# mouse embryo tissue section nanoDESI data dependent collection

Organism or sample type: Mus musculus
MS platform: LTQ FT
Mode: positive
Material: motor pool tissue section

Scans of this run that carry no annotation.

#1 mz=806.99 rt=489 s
(746.419, 100) (747.431, 79) (748.533, 31) (745.690, 17) (623.595, 17) (622.607, 17) (763.425, 10) (624.692, 8) (621.719, 4) (764.562, 4) (719.579, 4) (522.226, 3) (523.427, 2) (720.562, 2) (762.437, 2) (665.398, 2) (765.540, 2) (601.667, 1)

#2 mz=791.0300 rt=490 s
(747.494, 100) (748.492, 60) (746.512, 46) (649.477, 33) (730.656, 31) (506.415, 28) (650.521, 25) (731.612, 20) (507.430, 18) (648.598, 17) (441.449, 15) (732.595, 13) (745.861, 12) (749.496, 11) (534.603, 9) (508.406, 9) (463.266, 7) (443.319, 7) (729.530, 5) (533.389, 5) (666.702, 5) (509.259, 4) (464.507, 4) (607.551, 4) (665.838, 3) (442.494, 3) (373.389, 3) (667.749, 2) (647.620, 2) (504.459, 2) (440.461, 2) (657.143, 2) (525.123, 2) (772.785, 2) (585.416, 2) (627.767, 2)

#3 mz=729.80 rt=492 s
(669.391, 100) (670.392, 35) (545.439, 12) (671.432, 7) (546.415, 6) (523.601, 3) (547.497, 2) (524.666, 2)

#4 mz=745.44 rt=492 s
(685.343, 100) (686.388, 32) (621.614, 14) (561.293, 4) (703.555, 2) (647.645, 1) (620.533, 1) (562.412, 1) (701.526, 1)

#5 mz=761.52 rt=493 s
(701.520, 100) (719.532, 63) (506.358, 61) (717.421, 35) (480.378, 34) (441.407, 33) (718.431, 22) (702.402, 22) (700.453, 22) (478.471, 19) (504.506, 15) (413.411, 14) (637.451, 12) (619.635, 11) (463.390, 11) (577.731, 9) (522.352, 9) (437.166, 9) (699.594, 7) (686.987, 7) (597.939, 7) (599.240, 6) (327.329, 6) (477.867, 6) (614.466, 6) (539.964, 5) (742.818, 5) (716.418, 5) (497.345, 4) (636.419, 4) (484.372, 4) (675.153, 4) (559.473, 4) (649.115, 4) (727.630, 4) (448.302, 4)

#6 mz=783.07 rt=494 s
(723.500, 100) (724.547, 36) (599.580, 27) (722.818, 19) (600.578, 10) (577.621, 3) (598.810, 3) (721.689, 1) (578.698, 1)

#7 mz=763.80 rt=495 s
(719.533, 100) (506.424, 76) (480.357, 49) (441.278, 33) (415.388, 27) (478.312, 17) (720.519, 13) (507.348, 11) (621.642, 10) (463.380, 9) (508.458, 8) (479.714, 7) (437.316, 7) (703.576, 6) (481.446, 6) (442.375, 5) (413.195, 4) (484.267, 4) (721.552, 4) (443.228, 3) (639.497, 3) (522.369, 2) (301.240, 2) (496.715, 2) (675.493, 2) (458.196, 2) (327.294, 2) (640.683, 2) (615.447, 2) (745.869, 2) (690.017, 2) (617.639, 2) (402.188, 2) (676.771, 2) (492.304, 1) (671.320, 1)

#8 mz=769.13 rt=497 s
(709.511, 100) (725.531, 23) (708.660, 16) (485.293, 11) (724.537, 7) (465.452, 6) (726.557, 5) (585.664, 5) (563.597, 4) (643.482, 3) (627.525, 2) (645.578, 2) (463.360, 2) (349.322, 2) (710.494, 2) (707.802, 2) (584.716, 2) (644.636, 1) (626.471, 1) (605.316, 1)

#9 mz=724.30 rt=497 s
(599.573, 100) (600.507, 21) (577.591, 18) (598.970, 12) (681.444, 6) (578.669, 4) (441.414, 3) (415.230, 3) (664.530, 2) (625.506, 2) (665.607, 2) (467.441, 1) (679.374, 1)

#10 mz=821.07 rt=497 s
(761.382, 100) (760.493, 80) (776.573, 78) (777.550, 69) (762.452, 52) (538.501, 31) (779.620, 17) (373.253, 15) (759.798, 11) (775.799, 10) (536.327, 10) (463.500, 10) (637.346, 8) (636.484, 8) (678.461, 7) (465.390, 7) (732.310, 7) (564.100, 7) (638.600, 6) (537.874, 6) (374.322, 5) (449.422, 5) (675.738, 5) (464.681, 5) (778.631, 5) (535.299, 5) (672.649, 4) (514.372, 4) (673.858, 4) (732.973, 4) (562.985, 3) (677.582, 3) (401.749, 3) (534.564, 3) (413.312, 3) (522.584, 3)

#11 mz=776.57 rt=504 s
(716.346, 100) (732.521, 91) (715.384, 20) (651.767, 17) (652.670, 17) (634.314, 13) (717.123, 11) (494.513, 9) (733.529, 7) (606.226, 6) (746.232, 5) (677.517, 5) (339.033, 5) (697.588, 4) (496.104, 4) (731.348, 4) (520.477, 4) (744.189, 4) (653.686, 4) (497.563, 4) (713.243, 4) (630.275, 3) (531.837, 2) (643.330, 2) (554.532, 2) (706.486, 2) (648.194, 2) (340.210, 2) (303.172, 2) (302.081, 2) (672.351, 2) (310.350, 2) (683.988, 2) (361.276, 2) (535.576, 2) (468.700, 2)

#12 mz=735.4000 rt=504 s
(691.520, 100) (478.564, 77) (413.411, 68) (480.457, 53) (677.933, 36) (716.956, 34) (675.734, 30) (676.795, 26) (415.448, 20) (452.348, 19) (692.942, 16) (611.813, 16) (612.649, 16) (587.503, 14) (581.659, 14) (471.511, 13) (649.023, 12) (647.259, 10) (638.814, 9) (628.258, 8) (399.440, 7) (637.512, 7) (657.286, 6) (479.387, 6) (642.622, 5) (538.288, 4) (490.905, 3) (674.435, 3) (435.272, 3) (443.444, 3) (299.317, 2) (454.422, 2) (588.391, 1)

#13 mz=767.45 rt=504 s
(707.494, 100) (723.555, 78) (625.655, 20) (643.683, 10) (583.480, 9) (725.721, 6) (642.545, 4) (484.460, 3) (510.000, 2) (619.218, 2) (708.455, 2) (441.400, 2) (679.325, 2) (603.670, 2) (724.930, 2) (485.373, 2) (599.392, 2) (463.307, 2) (576.129, 1) (602.123, 1) (546.320, 1) (328.302, 1) (410.694, 1) (749.471, 1) (529.564, 1) (717.757, 1) (709.266, 1)

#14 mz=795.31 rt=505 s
(751.500, 100) (538.320, 21) (512.532, 21) (735.763, 8) (752.440, 6) (753.507, 6) (511.902, 6) (509.879, 6) (510.522, 5) (671.434, 5) (735.125, 4) (349.187, 3) (466.429, 3) (373.171, 3) (540.321, 3) (447.408, 3) (431.396, 3) (421.357, 3) (737.413, 3) (375.159, 2) (641.306, 2) (377.227, 2) (709.441, 2) (722.003, 2) (780.565, 2) (495.378, 2) (716.823, 1) (518.172, 1) (720.003, 1) (649.409, 1) (465.284, 1) (425.247, 1) (528.383, 1) (705.868, 1) (611.673, 1) (274.224, 1)

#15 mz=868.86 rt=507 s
(757.633, 100) (756.524, 91) (810.512, 79) (809.493, 57) (811.538, 43) (584.314, 38) (808.509, 25) (782.597, 23) (824.552, 21) (755.825, 16) (780.586, 16) (585.363, 16) (583.434, 15) (785.096, 13) (781.522, 12) (541.222, 12) (586.265, 10) (582.396, 8) (826.703, 8) (827.492, 8) (511.213, 8) (513.539, 7) (405.164, 7) (542.264, 6) (783.725, 6) (685.495, 6) (686.440, 6) (539.447, 6) (728.877, 5) (801.651, 5) (728.168, 5) (825.995, 5) (726.595, 5) (588.416, 5) (817.040, 5) (823.874, 4)

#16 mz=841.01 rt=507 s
(782.594, 100) (781.513, 84) (797.478, 70) (780.571, 69) (584.152, 40) (556.542, 39) (796.531, 36) (753.439, 24) (752.491, 22) (779.865, 21) (491.319, 16) (512.206, 12) (555.456, 11) (798.411, 10) (508.292, 9) (727.585, 9) (728.537, 8) (513.392, 7) (585.348, 7) (657.736, 7) (698.678, 6) (560.310, 6) (536.502, 6) (442.920, 6) (656.637, 6) (557.525, 5) (799.317, 5) (554.477, 5) (771.537, 5) (783.668, 5) (490.329, 5) (443.520, 5) (509.620, 4) (751.757, 4) (528.450, 4) (697.872, 4)

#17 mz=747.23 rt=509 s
(703.462, 100) (687.453, 67) (622.595, 43) (463.359, 34) (704.590, 29) (649.635, 13) (605.569, 12) (465.394, 11) (623.657, 7) (648.654, 6) (425.348, 5) (464.214, 5) (686.510, 4) (481.250, 4) (447.310, 4) (624.797, 4) (659.224, 4) (386.266, 4) (601.707, 3) (563.359, 3) (688.203, 3) (422.048, 2) (466.446, 2) (618.312, 1) (625.750, 1) (701.140, 1) (461.479, 1) (606.577, 1) (599.163, 1) (339.037, 1) (730.209, 1) (718.638, 1) (509.447, 1) (482.090, 1) (408.438, 1) (426.181, 1)

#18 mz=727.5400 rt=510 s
(667.495, 100) (668.485, 31) (602.511, 22) (543.519, 14) (666.788, 11) (603.596, 11) (683.511, 9) (629.595, 7) (669.427, 7) (487.314, 7) (544.522, 6) (628.403, 3) (684.642, 3) (580.715, 3) (601.463, 3) (521.585, 2) (545.613, 2) (600.511, 2) (443.192, 2) (699.337, 2) (653.391, 2) (639.252, 2) (471.525, 1) (581.643, 1) (607.672, 1) (564.534, 1)

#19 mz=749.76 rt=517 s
(625.552, 100) (626.562, 41) (624.752, 26) (650.512, 22) (603.548, 16) (705.446, 12) (689.324, 8) (464.416, 8) (691.367, 8) (651.586, 7) (463.499, 6) (466.531, 5) (707.470, 5) (465.420, 5) (732.340, 3) (441.396, 3) (730.852, 3) (604.604, 3) (421.469, 3) (567.388, 2) (706.559, 2) (623.450, 2) (496.532, 2) (602.383, 2) (586.179, 2) (731.503, 2) (628.586, 2) (588.556, 2) (585.029, 1) (467.667, 1) (416.313, 1) (690.356, 1) (629.457, 1) (494.605, 1) (449.389, 1) (596.413, 1)

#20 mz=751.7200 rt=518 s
(627.528, 100) (693.521, 69) (628.569, 42) (626.441, 42) (569.541, 28) (605.558, 15) (692.596, 15) (691.429, 10) (604.556, 6) (443.267, 6) (707.539, 5) (606.673, 5) (568.565, 4) (567.612, 4) (733.438, 3) (709.521, 3) (588.808, 3) (653.646, 3) (467.400, 2) (706.738, 2) (495.058, 2) (639.288, 2) (734.556, 2) (468.308, 2) (652.732, 2) (708.481, 2) (469.287, 1) (582.378, 1) (635.109, 1) (496.526, 1) (704.955, 1) (667.496, 1) (655.621, 1) (522.074, 1) (421.393, 1) (571.196, 1)

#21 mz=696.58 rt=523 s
(573.542, 100) (571.497, 88) (572.478, 35) (551.525, 24) (549.429, 12) (415.311, 11) (413.320, 9) (441.332, 6) (550.493, 5) (599.217, 3) (414.313, 3) (638.564, 2) (389.071, 2) (652.386, 2) (668.160, 2) (637.306, 2) (577.430, 1) (676.894, 1) (548.115, 1) (305.218, 1) (582.194, 1) (677.630, 1) (443.521, 1) (465.350, 1)

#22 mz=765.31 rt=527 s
(721.516, 100) (480.376, 72) (508.386, 45) (415.341, 36) (481.340, 32) (443.369, 24) (722.520, 23) (705.619, 20) (720.491, 20) (507.404, 19) (705.014, 15) (437.385, 12) (479.379, 11) (509.259, 11) (506.368, 9) (623.541, 9) (442.337, 9) (618.239, 8) (622.897, 7) (666.636, 7) (465.276, 7) (746.586, 7) (706.563, 7) (640.360, 6) (677.373, 6) (482.458, 6) (718.220, 6) (416.465, 6) (641.484, 6) (695.932, 6) (458.286, 6) (652.949, 6) (444.316, 5) (441.354, 5) (745.925, 5) (619.527, 5)

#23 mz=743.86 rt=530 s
(683.500, 100) (684.677, 56) (685.479, 49) (561.494, 9) (619.506, 8) (559.477, 7) (699.372, 5) (620.505, 5) (645.611, 4) (560.486, 4) (700.405, 4) (618.487, 4) (596.167, 3) (701.539, 3) (682.330, 3) (287.049, 2) (597.229, 2) (537.546, 2) (437.302, 2) (632.194, 2) (459.333, 2) (724.694, 2) (725.705, 2) (463.355, 2) (465.378, 2) (466.490, 1) (630.929, 1) (660.041, 1) (438.521, 1) (628.228, 1) (657.379, 1) (697.320, 1)

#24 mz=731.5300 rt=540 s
(671.390, 100) (670.322, 15) (547.413, 11) (712.193, 10) (606.564, 8) (672.395, 7) (607.547, 6) (583.032, 5) (546.683, 5) (633.716, 4) (632.613, 4) (713.258, 4) (584.050, 3) (568.084, 3) (453.300, 3) (463.375, 3) (687.355, 2) (686.473, 2) (527.200, 2) (491.414, 2) (525.583, 2) (673.429, 2) (610.473, 2) (541.106, 2) (585.193, 2) (509.373, 1) (603.121, 1) (685.606, 1) (447.244, 1) (628.624, 1) (567.240, 1) (643.559, 1) (465.539, 1) (449.447, 1) (668.971, 1) (689.115, 1)

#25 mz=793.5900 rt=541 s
(509.353, 100) (465.290, 84) (749.550, 61) (751.518, 46) (510.315, 27) (466.365, 24) (735.529, 23) (750.466, 22) (508.731, 17) (733.484, 17) (669.606, 12) (373.362, 11) (464.556, 10) (734.735, 9) (511.347, 7) (775.376, 7) (505.543, 6) (443.455, 5) (507.328, 5) (485.404, 5) (691.699, 5) (651.590, 5) (437.401, 5) (506.374, 5) (463.353, 5) (486.314, 5) (774.474, 4) (447.303, 4) (611.458, 4) (552.350, 4) (487.493, 4) (537.298, 3) (668.487, 3) (670.598, 3) (776.460, 3) (538.274, 3)

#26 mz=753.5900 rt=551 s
(695.444, 100) (694.677, 33) (571.665, 26) (693.424, 25) (628.462, 11) (571.031, 9) (629.545, 6) (569.629, 6) (549.604, 4) (606.578, 2) (630.617, 1) (655.490, 1) (607.709, 1)

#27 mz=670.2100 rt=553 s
(545.412, 100) (546.467, 34) (523.469, 26) (611.394, 13) (524.537, 11) (547.434, 6) (653.285, 5) (387.340, 4) (651.202, 4) (652.360, 4) (610.243, 3) (413.431, 3) (627.368, 3) (597.467, 3) (453.283, 3) (571.353, 3) (415.239, 2) (624.432, 2) (641.271, 2) (628.427, 2) (541.534, 2) (487.430, 2) (623.106, 2) (555.191, 2) (569.267, 2) (612.244, 2) (479.928, 2) (609.377, 2) (558.292, 2) (626.291, 1) (464.217, 1) (601.059, 1) (485.340, 1) (287.154, 1) (501.560, 1) (480.562, 1)

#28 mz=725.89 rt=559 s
(600.562, 100) (666.442, 56) (601.533, 49) (667.422, 46) (578.665, 14) (602.515, 14) (599.530, 11) (543.448, 9) (579.520, 9) (665.167, 6) (577.997, 6) (542.546, 5) (681.457, 4) (627.624, 4) (580.585, 3) (708.560, 3) (442.447, 3) (441.330, 3) (707.174, 2) (415.362, 2) (680.619, 2) (683.729, 2) (706.473, 2) (626.531, 1) (416.339, 1) (682.297, 1) (628.697, 1) (562.900, 1) (541.631, 1) (623.383, 1) (605.704, 1) (614.231, 1)

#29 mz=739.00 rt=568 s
(615.549, 100) (614.708, 28) (613.573, 21) (547.040, 11) (694.626, 6) (591.142, 6) (679.837, 5) (415.427, 5) (481.131, 5) (575.321, 3) (620.081, 3) (719.855, 3) (459.437, 2) (720.615, 2) (592.065, 2) (721.645, 2) (592.982, 2) (627.037, 2) (625.828, 2) (355.999, 2) (663.996, 2) (430.117, 2) (595.961, 2) (484.567, 2) (389.126, 1) (552.159, 1) (597.103, 1) (558.665, 1) (577.078, 1) (624.439, 1) (555.692, 1) (570.234, 1) (648.440, 1) (695.737, 1) (641.650, 1) (457.498, 1)

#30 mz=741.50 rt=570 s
(616.554, 100) (683.569, 78) (682.840, 44) (615.891, 17) (617.656, 15) (437.323, 11) (682.068, 10) (697.479, 9) (559.647, 9) (551.139, 9) (599.403, 8) (571.838, 7) (463.294, 7) (435.251, 7) (681.097, 7) (613.747, 7) (630.169, 7) (595.107, 7) (644.441, 7) (664.650, 6) (696.330, 6) (629.168, 6) (593.378, 6) (390.030, 6) (537.671, 6) (557.193, 6) (626.391, 6) (672.978, 5) (608.923, 5) (723.581, 5) (694.780, 5) (699.579, 5) (429.189, 5) (698.419, 5) (663.902, 5) (598.019, 5)

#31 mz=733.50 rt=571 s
(675.228, 100) (689.380, 74) (714.418, 71) (691.542, 70) (587.212, 68) (673.963, 65) (647.487, 63) (585.118, 61) (569.041, 61) (413.218, 54) (673.094, 48) (716.398, 46) (480.232, 44) (645.388, 43) (688.202, 42) (622.112, 39) (670.939, 38) (620.177, 37) (541.170, 35) (478.245, 35) (635.811, 34) (676.088, 34) (704.997, 34) (644.262, 32) (604.028, 29) (699.659, 27) (571.317, 27) (636.951, 26) (608.140, 26) (448.228, 26) (404.150, 25) (483.073, 25) (506.365, 25) (363.855, 25) (570.023, 24) (715.082, 23)

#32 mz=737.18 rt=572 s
(613.628, 100) (480.388, 75) (693.586, 66) (589.035, 65) (415.250, 30) (662.029, 29) (678.136, 29) (573.163, 26) (591.410, 24) (677.198, 23) (590.116, 23) (651.854, 20) (639.185, 19) (624.089, 18) (567.982, 18) (691.699, 18) (624.946, 16) (667.900, 14) (582.244, 14) (675.777, 14) (510.132, 13) (663.169, 12) (452.363, 12) (404.436, 11) (699.322, 11) (609.824, 11) (719.151, 11) (552.017, 10) (437.268, 10) (720.092, 9) (718.423, 9) (680.280, 9) (679.043, 9) (601.052, 8) (612.293, 8) (695.596, 8)

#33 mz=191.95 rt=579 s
(172.929, 100) (117.995, 72) (173.977, 30) (150.041, 19) (174.960, 5) (118.935, 3) (62.986, 1) (149.062, 1)

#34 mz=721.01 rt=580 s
(597.518, 100) (661.288, 28) (463.271, 28) (595.463, 25) (677.539, 24) (437.284, 22) (662.264, 18) (574.161, 17) (575.388, 17) (573.185, 17) (652.996, 16) (660.290, 16) (651.925, 15) (596.691, 13) (702.676, 13) (674.090, 11) (675.023, 11) (608.980, 11) (608.136, 10) (676.414, 9) (701.606, 8) (593.078, 8) (621.546, 8) (659.249, 8) (464.415, 7) (552.187, 7) (435.242, 7) (607.192, 7) (630.974, 7) (632.278, 7) (633.351, 6) (465.357, 6) (610.007, 6) (636.860, 6) (703.601, 5) (622.505, 5)

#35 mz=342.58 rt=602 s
(310.135, 100) (229.929, 57) (111.059, 23) (323.240, 17) (324.398, 15) (251.159, 13) (293.178, 12) (173.110, 10) (186.021, 10) (216.136, 9) (158.107, 7) (209.892, 7) (266.796, 6) (109.032, 5) (208.058, 4)

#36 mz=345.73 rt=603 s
(164.023, 100) (271.170, 84) (260.885, 58) (213.117, 45) (309.285, 28) (203.960, 27) (287.002, 25) (254.927, 20) (232.026, 17) (203.104, 16) (247.167, 14) (313.310, 11) (242.289, 9) (287.993, 9) (262.051, 8) (216.976, 7) (115.041, 6) (138.944, 6) (286.351, 5) (271.977, 4)

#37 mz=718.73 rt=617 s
(463.297, 100) (595.531, 56) (659.432, 53) (685.222, 45) (437.448, 42) (658.337, 32) (435.381, 28) (686.285, 28) (643.512, 28) (644.752, 24) (572.274, 23) (621.644, 21) (662.343, 19) (461.343, 17) (677.598, 17) (671.213, 17) (645.464, 16) (619.649, 16) (464.276, 16) (592.652, 15) (571.233, 15) (675.522, 13) (631.367, 13) (465.454, 13) (555.246, 12) (660.343, 12) (421.182, 11) (467.202, 11) (261.093, 11) (573.199, 10) (443.219, 10) (556.354, 10) (620.859, 9) (661.174, 9) (509.161, 9) (554.072, 9)

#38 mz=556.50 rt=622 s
(497.142, 100) (538.017, 73) (496.024, 66) (495.197, 66) (431.355, 53) (539.159, 52) (509.265, 51) (487.102, 41) (408.045, 39) (527.130, 39) (445.043, 38) (513.102, 37) (410.136, 37) (443.197, 36) (444.106, 36) (409.093, 36) (511.231, 34) (394.090, 31) (498.108, 30) (537.024, 29) (489.213, 28) (433.243, 27) (510.348, 27) (488.300, 26) (392.992, 22) (499.111, 22) (481.083, 22) (466.062, 20) (483.213, 19) (512.168, 19) (427.331, 18) (363.846, 18) (480.247, 18) (528.260, 17) (407.091, 17) (432.234, 16)

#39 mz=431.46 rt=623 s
(402.174, 100) (403.283, 25) (181.028, 24) (414.209, 12) (412.122, 12) (254.965, 11) (413.110, 11) (326.190, 10) (372.068, 10) (295.061, 10) (273.094, 9) (371.301, 7) (318.276, 6) (239.978, 5) (373.163, 5) (319.141, 5) (182.969, 5) (297.990, 5) (304.996, 5) (257.053, 4) (358.025, 4) (327.273, 4) (386.201, 4) (387.363, 4) (355.696, 3) (317.138, 3) (370.113, 2) (390.049, 2) (384.294, 2) (242.003, 2) (285.170, 2) (415.228, 2) (306.042, 2) (357.187, 2) (385.214, 2) (147.028, 2)

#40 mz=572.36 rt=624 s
(513.224, 100) (514.354, 30) (447.370, 16) (553.225, 13) (510.341, 13) (511.200, 12) (555.208, 11) (512.217, 10) (449.429, 9) (503.083, 9) (525.160, 9) (526.236, 8) (554.230, 8) (424.268, 6) (527.069, 6) (542.473, 5) (460.061, 5) (389.179, 5) (405.254, 5) (367.381, 5) (377.187, 5) (287.145, 4) (528.164, 3) (445.263, 3) (529.143, 3) (461.054, 3) (503.984, 3) (448.430, 3) (539.266, 3) (430.488, 3) (409.982, 3) (304.849, 3) (415.272, 3) (426.141, 3) (500.695, 3) (456.193, 3)
